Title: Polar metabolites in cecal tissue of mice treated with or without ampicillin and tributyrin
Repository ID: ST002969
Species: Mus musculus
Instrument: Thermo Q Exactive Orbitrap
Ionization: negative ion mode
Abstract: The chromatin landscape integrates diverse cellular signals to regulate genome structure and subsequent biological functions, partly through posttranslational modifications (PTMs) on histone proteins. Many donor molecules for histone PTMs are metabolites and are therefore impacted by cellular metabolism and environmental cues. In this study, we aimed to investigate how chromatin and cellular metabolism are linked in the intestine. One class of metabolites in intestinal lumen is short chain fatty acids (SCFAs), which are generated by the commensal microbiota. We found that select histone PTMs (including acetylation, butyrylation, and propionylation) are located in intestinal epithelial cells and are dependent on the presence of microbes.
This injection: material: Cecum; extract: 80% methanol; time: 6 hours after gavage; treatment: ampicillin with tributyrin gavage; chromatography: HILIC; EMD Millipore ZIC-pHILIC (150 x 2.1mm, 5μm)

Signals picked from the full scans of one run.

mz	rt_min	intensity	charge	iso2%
131.036	0.10	1.3e5	-	-
122.036	0.10	1.1e5	-	-
171.068	0.10	1.1e5	-	-
157.052	0.10	1.0e5	-	-
66.010	0.10	8.4e4	-	-
61.008	0.14	1.6e5	-	-
60.977	0.20	1.7e5	-	-
72.973	0.27	1.8e5	-	-
76.970	0.30	3.9e4	-	-
149.047	0.34	4.2e4	-	-
140.047	0.34	3.9e4	-	-
184.062	0.34	3.8e4	-	-
112.052	0.37	2.5e5	-	-
61.008	0.37	1.1e5	-	-
59.985	0.40	7.3e4	-	-
66.010	0.40	7.0e4	-	-
128.072	0.40	4.8e4	-	-
91.030	0.50	2.9e5	-	-
121.052	0.50	2.6e5	-	-
131.036	0.50	2.1e5	-	-
130.041	0.50	1.8e5	-	-
136.052	0.50	1.7e5	-	-
118.041	0.50	1.7e5	-	-
186.078	0.50	1.7e5	-	-
122.036	0.50	1.6e5	-	-
157.052	0.50	1.6e5	-	-
147.068	0.50	1.5e5	-	-
124.052	0.50	1.5e5	-	-
148.052	0.50	1.4e5	-	-
159.068	0.50	1.3e5	-	-
171.068	0.50	1.3e5	-	-
163.063	0.50	1.3e5	-	-
81.046	0.50	1.1e5	-	-
105.046	0.50	1.1e5	-	-
108.020	0.50	1.1e5	-	-
134.072	0.50	1.1e5	-	-
114.020	0.50	8.1e4	-	-
116.025	0.50	7.9e4	-	-
135.068	0.50	7.9e4	-	-
146.072	0.50	7.1e4	-	-
172.063	0.50	6.8e4	-	-
198.078	0.50	6.6e4	-	-
162.067	0.50	6.5e4	-	-
161.083	0.50	6.1e4	-	-
97.041	0.50	5.9e4	-	-
104.026	0.50	5.1e4	-	-
123.020	0.50	4.8e4	-	-
112.040	0.50	4.4e4	-	-
67.030	0.50	4.4e4	-	-
187.062	0.50	4.3e4	-	-
97.004	0.50	4.2e4	-	-
189.078	0.50	4.1e4	-	-
94.005	0.50	4.1e4	-	-
94.041	0.50	3.8e4	-	-
72.979	0.53	1.9e5	-	-
111.009	0.53	4.7e4	-	-
171.103	0.53	3.9e4	-	-
60.977	0.66	1.5e5	-	-
72.980	0.70	1.9e5	-	-
61.008	0.70	1.7e5	-	-
66.010	0.73	1.3e5	-	-
131.036	0.73	9.4e4	-	-
112.052	0.76	2.6e5	-	-
61.009	0.76	1.5e5	-	-
72.982	0.80	2.0e5	-	-
60.962	0.83	4.0e4	-	-
60.977	0.86	1.7e5	-	-
146.072	0.86	3.8e4	-	-
68.014	0.93	1.9e5	-	-
61.008	0.93	1.8e5	-	-
69.009	0.93	6.9e4	-	-
131.036	0.93	5.4e4	-	-
60.962	0.96	3.9e4	-	-
72.984	1.03	1.8e5	-	-
111.009	1.03	5.8e4	-	-
60.978	1.06	1.2e5	-	-
60.931	1.09	6.2e4	-	-
131.036	1.09	5.1e4	-	-
61.054	1.09	4.4e4	-	-
123.020	1.09	4.0e4	-	-
84.991	1.16	7.3e4	-	-
116.035	1.16	4.1e4	-	-
93.009	1.19	4.4e4	-	-
72.993	1.19	4.0e4	-	-
121.030	1.22	1.1e5	-	-
60.979	1.22	7.1e4	-	-
72.986	1.26	1.7e5	-	-
116.960	1.29	4.5e4	-	-
163.062	1.32	7.7e4	-	-
105.046	1.32	7.6e4	-	-
146.072	1.32	5.2e4	-	-
107.044	1.36	1.9e5	-	-
170.021	1.36	1.7e5	-	-
61.009	1.36	1.3e5	-	-
121.052	1.36	1.1e5	-	-
159.068	1.36	9.6e4	-	-
136.052	1.36	9.4e4	-	-
131.036	1.36	7.3e4	-	-
134.072	1.36	6.4e4	-	-
81.046	1.36	6.0e4	-	-
